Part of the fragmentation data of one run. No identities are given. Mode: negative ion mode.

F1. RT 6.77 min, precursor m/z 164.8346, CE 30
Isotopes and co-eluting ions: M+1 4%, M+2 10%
**≤ 10 %** 60.9761 121.9977 146.1793
**10–40 %** 121.0278
**> 40 %** 164.8345

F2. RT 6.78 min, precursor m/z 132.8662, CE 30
**≤ 10 %** 57.3826 61.1826 91.8680 103.6124
**> 40 %** 132.8662

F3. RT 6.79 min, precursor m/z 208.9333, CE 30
**> 40 %** 103.6285 180.2582 189.3891 201.6591 205.1318

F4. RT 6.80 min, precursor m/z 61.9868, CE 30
**> 40 %** 61.9868

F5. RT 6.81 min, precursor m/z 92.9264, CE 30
**≤ 10 %** 51.0416 61.0749 90.0306
**> 40 %** 92.9264

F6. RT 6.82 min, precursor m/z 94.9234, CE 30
**≤ 10 %** 52.9433 76.9686
**> 40 %** 94.9235

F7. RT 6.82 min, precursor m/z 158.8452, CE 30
**≤ 10 %** 98.1264 147.8295 149.0232
**> 40 %** 158.8451

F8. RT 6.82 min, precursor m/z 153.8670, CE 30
**≤ 10 %** 58.9933 141.8795
**> 40 %** 153.8670

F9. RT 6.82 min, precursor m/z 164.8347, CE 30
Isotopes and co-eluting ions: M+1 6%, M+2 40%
**≤ 10 %** 164.8036 164.8762
**> 40 %** 164.8358

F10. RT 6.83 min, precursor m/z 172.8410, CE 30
**≤ 10 %** 52.0688 57.0754 87.9956
**10–40 %** 154.9459
**> 40 %** 172.8421

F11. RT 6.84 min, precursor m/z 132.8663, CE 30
**≤ 10 %** 60.0385 110.9143 115.9191
**> 40 %** 132.8662

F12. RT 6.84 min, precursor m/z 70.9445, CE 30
**> 40 %** 68.5792

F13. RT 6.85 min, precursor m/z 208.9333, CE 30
**> 40 %** 59.1334 62.3130 63.1959 141.1015 154.9464 172.9568 201.6665

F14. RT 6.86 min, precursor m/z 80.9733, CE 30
**> 40 %** 69.8589 72.0823

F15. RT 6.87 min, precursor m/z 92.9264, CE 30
**10–40 %** 86.2020
**> 40 %** 92.9266

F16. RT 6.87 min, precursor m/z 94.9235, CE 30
**10–40 %** 50.4615 59.3749 72.2944 76.9684 77.8377 84.2300 86.6922
**> 40 %** 94.9234

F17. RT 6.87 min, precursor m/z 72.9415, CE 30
**> 40 %** 50.5213 51.2697 52.3132 53.7320 58.2229 65.5726

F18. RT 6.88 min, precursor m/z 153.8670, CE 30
**≤ 10 %** 94.0619 120.9291 141.0780
**> 40 %** 153.8670

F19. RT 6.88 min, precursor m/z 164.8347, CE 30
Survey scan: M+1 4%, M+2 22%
**> 40 %** 164.8353

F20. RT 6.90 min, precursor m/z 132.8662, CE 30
**≤ 10 %** 105.1999 115.9190
**> 40 %** 132.8662

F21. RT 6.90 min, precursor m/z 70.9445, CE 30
**> 40 %** 53.5741 55.8797 60.9170 63.5936 65.9446

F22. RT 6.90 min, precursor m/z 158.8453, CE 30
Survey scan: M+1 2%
**≤ 10 %** 51.3337 53.7033 65.7682 72.7147 75.7441 136.7237
**> 40 %** 158.8452

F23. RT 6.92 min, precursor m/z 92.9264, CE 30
**≤ 10 %** 77.3264
**> 40 %** 92.9264

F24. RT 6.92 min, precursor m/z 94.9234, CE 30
**≤ 10 %** 54.8436 56.7178 61.7970 72.3909
**> 40 %** 94.9234

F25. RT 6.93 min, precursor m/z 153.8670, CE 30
**≤ 10 %** 118.8981
**> 40 %** 153.8670

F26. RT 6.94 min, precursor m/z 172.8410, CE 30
**≤ 10 %** 68.1005 82.0167 158.1299
**> 40 %** 172.8418

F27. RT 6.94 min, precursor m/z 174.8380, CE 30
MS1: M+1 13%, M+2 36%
**≤ 10 %** 78.2557 116.9274 147.5708
**> 40 %** 174.8387

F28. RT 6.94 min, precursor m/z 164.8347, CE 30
**≤ 10 %** 164.7944 164.8009
**> 40 %** 164.8348

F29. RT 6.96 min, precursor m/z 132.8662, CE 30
**≤ 10 %** 50.8144 52.5149 60.5465 91.0962 118.3014
**> 40 %** 132.8662

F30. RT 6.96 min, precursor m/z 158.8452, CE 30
**≤ 10 %** 74.9968 83.9906 157.1740
**> 40 %** 158.8452

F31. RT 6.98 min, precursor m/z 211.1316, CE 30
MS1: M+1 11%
**≤ 10 %** 74.0199 155.9348
**10–40 %** 73.0137 75.0293 76.0359 120.0740 121.0804 149.1086 167.1411
**> 40 %** 211.1314

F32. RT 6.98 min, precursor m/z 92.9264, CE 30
**≤ 10 %** 61.8896
**> 40 %** 92.9262

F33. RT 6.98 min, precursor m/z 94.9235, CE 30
**10–40 %** 58.8929
**> 40 %** 76.9686 94.9236

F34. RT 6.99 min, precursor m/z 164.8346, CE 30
**≤ 10 %** 73.0108 75.0068 147.0435
**10–40 %** 72.0074 121.0280
**> 40 %** 148.0469 164.8346

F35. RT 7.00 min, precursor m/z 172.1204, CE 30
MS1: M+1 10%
**≤ 10 %** 99.9241 115.9193 128.8764 150.1386
**10–40 %** 73.0138
**> 40 %** 154.0875 172.1204

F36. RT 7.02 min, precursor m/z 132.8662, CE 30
**≤ 10 %** 51.4774 58.1827 67.9059 79.3271 92.9266
**> 40 %** 132.8662

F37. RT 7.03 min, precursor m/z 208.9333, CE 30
**> 40 %** 55.8911 62.8264 102.5273 167.7671 202.4786 206.5861

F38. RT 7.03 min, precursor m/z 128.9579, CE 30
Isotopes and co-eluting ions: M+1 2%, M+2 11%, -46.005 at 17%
**> 40 %** 50.9173 51.0601 51.0627 53.0351 53.9225 55.8908 56.0510 62.0610 65.0578 71.9442 81.9976 88.9753 89.9629 90.0580 93.9142 99.8552 102.0080 106.9103 106.9341

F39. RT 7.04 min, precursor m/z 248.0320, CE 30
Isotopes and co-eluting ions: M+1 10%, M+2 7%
**≤ 10 %** 60.8519 75.5980 83.5972 89.5753 106.2532
**10–40 %** 147.0437
**> 40 %** 164.0703

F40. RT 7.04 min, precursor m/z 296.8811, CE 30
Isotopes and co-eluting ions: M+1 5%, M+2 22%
**≤ 10 %** 63.1204 68.7123 115.4423 149.0117 199.5266
**10–40 %** 199.5087
**> 40 %** 128.9581

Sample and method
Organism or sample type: Homo sapiens
Acquired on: Thermo Q Exactive Plus Orbitrap
Material: jejunum lumen supernatant
Method: HILIC, negative mode
Time: time point 3
This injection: factor: Time point 3
Dataset: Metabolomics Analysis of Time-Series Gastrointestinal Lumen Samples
